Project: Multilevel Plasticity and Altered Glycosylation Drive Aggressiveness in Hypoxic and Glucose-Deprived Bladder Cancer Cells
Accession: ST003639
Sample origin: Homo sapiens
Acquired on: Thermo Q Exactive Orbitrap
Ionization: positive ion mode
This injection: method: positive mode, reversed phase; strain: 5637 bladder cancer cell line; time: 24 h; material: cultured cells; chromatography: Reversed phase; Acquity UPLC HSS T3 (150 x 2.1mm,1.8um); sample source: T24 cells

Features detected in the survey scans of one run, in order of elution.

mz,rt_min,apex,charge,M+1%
202.987,1.29,1.3e5,-,-
124.019,1.29,5.8e4,-,-
80.025,1.29,5.8e4,-,-
195.174,1.31,9.0e4,-,-
181.159,1.31,8.1e4,-,-
193.159,1.31,8.0e4,-,-
99.014,1.33,2.4e5,-,-
131.970,1.33,2.2e5,-,-
90.009,1.33,1.6e5,-,-
215.164,1.36,9.4e4,-,-
222.019,1.38,1.5e5,-,-
258.886,1.38,1.3e5,-,-
159.962,1.38,6.7e4,-,-
115.539,1.38,6.5e4,-,-
99.014,1.40,2.9e5,-,-
219.898,1.40,1.7e5,-,-
224.927,1.40,9.4e4,-,-
141.964,1.42,1.3e5,-,-
193.088,1.42,8.7e4,-,-
139.094,1.42,5.2e4,-,-
208.944,1.44,2.8e5,-,-
154.967,1.44,1.5e5,-,-
232.027,1.44,1.4e5,-,-
216.054,1.44,1.2e5,-,-
462.146,1.44,1.0e5,-,-
130.958,1.44,9.6e4,-,-
274.901,1.44,7.5e4,-,-
132.903,1.44,5.6e4,-,-
268.104,1.46,3.3e5,-,-
269.088,1.46,2.4e5,-,-
284.099,1.46,2.0e5,-,-
223.919,1.46,9.9e4,-,-
191.024,1.46,9.0e4,-,-
130.974,1.46,8.7e4,-,-
129.054,1.46,8.5e4,-,-
207.985,1.46,7.1e4,-,-
135.979,1.48,2.1e5,-,-
87.005,1.48,1.4e5,-,-
195.925,1.48,9.5e4,-,-
226.954,1.48,9.0e4,-,-
